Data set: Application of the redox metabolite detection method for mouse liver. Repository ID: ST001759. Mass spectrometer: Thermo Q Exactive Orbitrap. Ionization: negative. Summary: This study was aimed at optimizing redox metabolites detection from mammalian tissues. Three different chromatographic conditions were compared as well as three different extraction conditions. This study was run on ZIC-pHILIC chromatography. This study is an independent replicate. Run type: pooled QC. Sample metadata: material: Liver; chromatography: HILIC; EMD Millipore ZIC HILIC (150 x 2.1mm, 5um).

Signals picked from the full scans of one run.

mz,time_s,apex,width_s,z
260.993,319,1.7e5,3,1
71.014,319,1.2e5,29,-
276.988,319,1.1e5,3,-
89.015,319,1.0e5,15,-
115.021,319,9.4e4,24,-
286.919,319,7.1e4,6,-
155.108,319,6.5e4,33,-
89.033,319,6.5e4,6,-
531.943,319,6.4e4,4,-
398.955,319,6.0e4,3,-
258.921,319,5.7e4,20,-
239.140,319,5.5e4,29,-
321.985,319,5.2e4,3,-
89.035,319,4.9e4,6,-
146.046,319,4.9e4,27,-
120.999,319,4.7e4,6,-
582.019,319,4.6e4,5,-
598.975,319,4.3e4,5,-
188.061,319,4.1e4,15,-
289.037,319,3.9e4,5,-
856.889,319,3.7e4,6,-
574.968,319,3.6e4,15,-
122.033,319,3.6e4,132,-
244.051,319,3.2e4,8,-
366.997,319,3.2e4,6,-
267.144,319,3.0e4,5,-
277.995,319,2.9e4,5,-
109.041,319,2.8e4,6,-
454.318,319,2.8e4,9,-
116.934,319,2.7e4,21,-
149.010,319,2.7e4,26,-
114.020,319,2.7e4,6,-
166.023,319,2.6e4,17,-
661.121,319,2.6e4,5,-
584.978,319,2.5e4,5,-
149.097,321,4.3e4,9,-
159.066,321,3.6e4,23,-
125.024,321,3.1e4,48,-
320.895,321,2.8e4,8,-
116.929,321,2.7e4,9,-
129.056,322,1.0e5,291,-
169.123,322,3.3e4,59,-
194.046,324,6.1e4,30,-
245.047,325,7.7e4,20,-
169.087,325,4.9e4,203,-
184.968,325,3.3e4,11,-
252.073,325,2.6e4,5,-
232.925,327,5.0e4,3,-
192.998,327,4.7e4,26,-
162.961,327,4.5e4,27,-
103.015,327,2.9e4,8,-
212.075,327,2.7e4,6,-
163.113,327,2.7e4,20,-
152.035,327,2.6e4,27,-
89.027,328,2.9e5,8,-
394.992,328,1.4e5,5,-
792.940,328,1.3e5,5,-
394.944,328,1.0e5,5,-
812.924,328,9.7e4,6,-
583.016,328,9.5e4,5,1
276.987,328,7.4e4,3,-
204.913,328,7.1e4,47,-
260.981,328,6.9e4,3,-
531.944,328,5.4e4,4,-
427.941,328,4.8e4,6,-
363.996,328,4.6e4,4,-
120.999,328,4.4e4,24,-
243.062,328,4.0e4,8,-
130.023,328,3.7e4,11,-
398.968,328,3.7e4,3,-
98.743,328,3.5e4,5,-
140.982,328,3.5e4,6,-
149.995,328,3.2e4,26,-
582.019,328,3.1e4,3,-
227.005,328,3.1e4,5,-
94.993,328,2.8e4,21,-
138.942,328,2.8e4,21,-
211.134,328,2.7e4,11,-
154.943,328,2.5e4,14,-
228.932,330,7.3e4,29,-
116.080,330,4.0e4,101,-
114.020,330,3.3e4,21,-
111.045,330,3.1e4,12,-
89.014,330,2.9e4,6,-
181.992,330,2.8e4,23,-
187.061,330,2.7e4,6,-
89.028,331,1.5e5,12,-
156.943,331,2.5e4,18,-
224.083,333,4.9e4,6,-
144.030,333,2.5e4,8,-
137.105,334,1.6e5,33,-
152.002,334,7.4e4,24,-
167.005,334,5.1e4,30,-
172.143,334,5.0e4,138,-
169.098,334,3.9e4,71,-
131.084,334,2.5e4,9,-
146.966,336,1.5e5,17,-
241.020,336,8.6e4,23,1
367.990,336,4.1e4,14,-
215.065,336,3.2e4,12,-
150.002,337,9.6e4,38,-
386.973,337,7.7e4,26,-
253.093,337,7.5e4,15,-
206.950,337,4.2e4,29,-
276.932,337,2.6e4,26,-
123.999,339,1.1e5,35,-
275.004,339,8.4e4,23,-
165.997,339,6.4e4,32,-
197.031,339,4.7e4,32,-
117.056,339,4.0e4,95,-
366.997,339,4.0e4,14,-
182.010,339,3.3e4,30,-
204.971,339,2.9e4,17,-
198.954,340,6.1e4,51,-
426.966,340,2.8e4,8,-
426.937,342,3.2e5,3,1
307.989,342,2.0e5,4,1
230.010,342,1.8e5,28,1
394.938,342,1.3e5,3,-
308.981,342,1.3e5,4,-
394.993,342,1.2e5,5,-
171.103,342,1.2e5,293,-
394.987,342,9.2e4,5,-
394.944,342,8.8e4,5,-
321.001,342,8.7e4,24,-
276.987,342,8.0e4,3,-
177.041,342,7.6e4,24,-
531.943,342,6.6e4,3,-
394.931,342,4.9e4,6,-
185.009,342,4.6e4,12,-
321.985,342,4.1e4,5,-
298.943,342,3.7e4,2,-
123.009,342,3.2e4,38,-
232.974,342,3.2e4,9,-
156.943,342,2.7e4,6,-
143.071,343,8.3e4,284,-
275.996,343,5.5e4,32,-
182.989,343,3.6e4,29,-
221.182,343,3.1e4,6,-
96.009,343,3.1e4,12,-
233.030,345,7.2e4,26,-
142.999,345,3.9e4,12,-
207.139,346,3.0e4,24,-
223.134,346,2.8e4,9,-
125.097,346,2.6e4,12,-
116.035,348,9.0e4,29,-
428.933,348,3.1e4,4,-
355.052,348,2.7e4,7,-
298.943,348,2.6e4,3,-
408.091,351,2.9e5,12,1
185.155,351,8.1e4,194,-
163.025,351,5.1e4,48,-
204.539,351,4.0e4,9,-
330.069,351,2.9e4,15,-
387.821,351,2.7e4,10,-
203.542,352,2.8e5,12,-
150.017,352,3.9e4,12,-
157.013,352,3.3e4,19,-
136.028,352,2.9e4,10,-
352.051,352,2.6e4,15,-
183.968,352,2.5e4,6,-
289.056,354,3.4e5,21,-
116.072,354,2.5e5,7,-
99.009,354,1.8e5,24,-
126.905,354,9.7e4,15,-
205.065,354,8.4e4,18,-
557.138,354,6.9e4,15,1
351.056,354,6.3e4,21,-
147.066,354,5.1e4,13,-
155.010,354,4.3e4,10,-
173.082,354,3.8e4,16,-
89.021,354,3.0e4,9,-
93.019,354,2.9e4,6,-
131.071,354,2.8e4,16,-
492.171,354,2.8e4,14,-
424.579,355,6.2e4,15,2
598.082,355,3.7e4,10,-
302.052,355,1.6e5,10,1
535.154,355,1.0e5,12,1
329.048,355,9.0e4,21,-
268.070,355,7.5e4,15,-
139.051,355,6.0e4,13,-
298.943,355,6.0e4,3,-
114.020,355,3.2e4,12,-
470.190,355,3.1e4,15,-
255.032,355,2.9e4,7,-
139.999,355,2.9e4,10,-
418.098,355,2.7e4,9,-
149.010,355,2.6e4,21,-
320.063,356,2.0e5,12,1
290.059,356,4.4e4,16,-
204.088,357,1.4e5,12,-
305.030,357,5.6e4,17,-
127.040,357,3.7e4,59,-
204.043,357,3.7e4,13,-
270.081,357,3.5e4,16,-
149.097,357,3.4e4,28,-
155.071,357,3.2e4,38,-
396.116,357,3.0e4,10,-
244.986,357,2.8e4,9,-
232.925,357,2.7e4,12,-
149.995,357,2.6e4,33,-
260.993,358,2.4e5,3,1
350.976,358,1.5e5,5,1
276.988,358,9.9e4,3,-
303.975,358,7.4e4,3,-
273.976,358,7.2e4,5,-
275.979,358,7.1e4,7,-
531.943,358,5.8e4,7,-
321.985,358,5.7e4,3,-
261.980,358,4.4e4,3,-
398.956,358,3.8e4,3,-
260.981,358,3.7e4,6,-
230.990,358,3.0e4,7,-
231.990,358,2.8e4,9,-
144.976,358,3.5e4,30,-
153.992,358,3.3e4,19,-
818.560,358,2.7e4,37,-
200.020,358,2.6e4,6,-
269.078,359,2.5e5,18,-
236.005,360,1.7e5,39,-
187.042,360,1.3e5,13,-
173.540,360,6.3e4,22,-
283.069,360,5.5e4,16,-
185.082,360,4.3e4,122,-
441.090,360,4.0e4,15,-
139.989,360,3.3e4,13,-
189.004,360,3.2e4,51,-
267.088,360,3.1e4,4,-
106.996,360,2.6e4,7,-
133.066,360,2.5e4,55,-
406.135,361,8.7e4,14,-
228.993,361,6.0e4,7,-
384.153,361,2.7e4,13,-
463.072,363,4.5e4,12,-
203.020,363,3.2e4,21,-
289.038,363,3.0e4,5,-
100.040,363,2.9e4,25,-
426.937,364,2.2e5,3,1
308.981,364,1.1e5,3,-
362.993,364,6.4e4,4,-
178.992,364,2.4e5,6,-
350.976,364,2.0e5,3,1
307.989,364,2.0e5,3,-
790.942,364,2.0e5,6,-
148.994,364,9.9e4,10,-
298.943,364,9.5e4,3,-
185.009,364,8.3e4,6,-
415.009,364,8.1e4,3,-
222.982,364,8.0e4,6,-
394.987,364,7.6e4,3,-
495.119,364,6.7e4,18,-
321.985,364,6.7e4,3,-
275.013,364,6.7e4,4,-
228.013,364,5.1e4,3,-
231.982,364,4.5e4,3,-
348.088,364,4.2e4,16,-
201.113,364,4.2e4,28,-
99.045,364,3.8e4,24,-
429.152,364,3.4e4,22,-
98.743,364,3.0e4,9,-
123.009,364,3.0e4,38,-
227.005,364,2.7e4,3,-
111.045,364,2.6e4,21,-
178.072,366,2.8e5,19,1
145.014,366,1.3e5,51,-
396.971,366,9.5e4,3,-
137.025,366,3.8e4,71,-
112.040,366,2.6e4,33,-
111.009,367,3.4e5,19,-
76.970,367,2.8e5,24,-
127.004,367,1.3e5,25,-
175.025,367,8.3e4,40,-
144.030,367,6.5e4,21,-
124.988,367,5.7e4,19,-
169.062,367,3.8e4,19,-
340.071,367,3.6e4,13,-
93.019,367,3.3e4,10,-
361.089,368,8.8e4,12,-
148.044,369,3.0e5,18,1
364.053,369,5.9e4,14,-
145.062,369,4.0e4,16,-
426.938,370,2.4e5,3,1
350.976,370,1.8e5,3,-
260.993,370,1.6e5,4,-
148.994,370,9.9e4,6,-
275.013,370,9.6e4,3,-
520.964,370,8.6e4,3,-
273.976,370,8.5e4,3,1
321.985,370,8.1e4,3,-
275.979,370,7.3e4,4,-
362.994,370,6.7e4,4,-
298.943,370,6.7e4,4,-
222.982,370,5.8e4,3,-
415.009,370,4.9e4,5,-
289.038,370,4.7e4,3,-
126.020,370,4.5e4,27,-
531.943,370,4.4e4,2,-
261.980,370,4.2e4,6,-
145.123,370,3.8e4,164,-
432.921,370,3.4e4,4,-
398.956,370,3.3e4,6,-
91.029,370,3.1e4,12,-
244.985,370,3.0e4,6,-
416.947,371,2.0e5,4,1
276.988,371,8.4e4,4,-
190.036,372,2.3e5,42,-
99.009,372,2.2e5,56,-
379.100,372,1.9e5,12,1
225.065,372,8.2e4,17,-
154.058,372,6.5e4,18,-
126.987,372,5.9e4,15,-
174.013,372,5.6e4,34,-
255.019,372,4.2e4,30,-
162.958,372,4.1e4,43,-
456.940,372,3.6e4,6,-
391.034,372,3.5e4,6,-
127.051,372,3.1e4,13,-
336.058,372,2.7e4,15,-
156.002,372,2.6e4,10,-
76.970,373,3.0e5,18,-
112.988,373,2.1e5,34,-
379.052,373,1.5e5,15,1
383.047,373,8.0e4,43,1
102.020,373,7.7e4,31,-
186.017,373,7.0e4,18,-
338.073,373,5.7e4,11,-
202.109,373,4.4e4,22,-
265.057,373,2.8e4,9,-
209.054,375,6.7e4,15,-
365.037,375,6.1e4,25,-
94.993,375,2.8e4,8,-
111.009,376,3.5e5,15,-
194.991,376,7.5e4,38,-
295.885,376,6.2e4,33,-
361.042,376,5.3e4,16,-
222.982,376,4.9e4,14,-
143.035,376,4.2e4,51,-
194.082,376,3.4e4,72,-
141.019,376,3.3e4,23,-
457.175,376,3.2e4,6,-
93.019,376,3.1e4,11,-
149.010,376,3.1e4,18,-
159.078,376,2.8e4,6,-
259.985,377,1.8e5,5,-
426.937,377,1.0e5,5,1
260.993,377,8.7e4,3,-
531.943,377,4.8e4,3,-
276.987,377,4.1e4,3,-
289.038,377,3.4e4,5,-
321.985,377,3.1e4,3,-
146.046,378,2.8e5,18,-
169.014,378,1.9e5,19,-
119.035,378,1.4e5,18,-
83.014,378,9.0e4,50,-
317.019,378,8.8e4,12,-
415.009,378,5.4e4,6,-
148.986,378,4.2e4,19,-
189.041,379,3.0e5,17,-
226.997,379,1.8e5,33,-
159.030,379,5.3e4,24,-
359.002,379,3.7e4,14,-
200.020,379,2.8e4,29,-
172.025,381,1.1e5,20,-
269.212,381,2.6e4,17,-
229.987,382,2.5e5,4,-
426.937,382,2.4e5,4,-
350.976,382,1.1e5,4,-
161.009,382,9.8e4,27,-
362.993,382,7.8e4,5,-
276.987,382,7.2e4,4,-
520.964,382,6.7e4,5,-
531.943,382,6.3e4,2,-
275.979,382,5.6e4,4,-
298.943,382,5.2e4,2,-
273.976,382,4.9e4,3,-
173.057,382,4.5e4,21,-
261.980,382,3.6e4,5,-
289.038,382,3.3e4,2,-
232.925,382,3.2e4,3,-
131.071,382,3.1e4,51,-
228.013,382,3.1e4,3,-
153.992,382,2.7e4,17,-
190.044,382,2.6e4,11,-
416.947,383,1.4e5,4,1
260.993,383,1.3e5,3,-
275.013,383,7.2e4,4,-
321.985,383,5.0e4,3,-
343.968,383,3.6e4,3,-
456.940,383,3.3e4,3,-
168.082,384,1.3e5,191,-
93.019,384,3.0e4,6,-
130.051,384,3.0e4,14,-
220.936,384,2.5e4,25,-
173.082,385,3.0e4,14,-
154.051,387,3.3e4,23,-
114.020,387,3.2e4,29,-
201.113,387,2.6e4,11,-
426.937,388,9.2e4,4,-
229.987,388,8.8e4,4,-
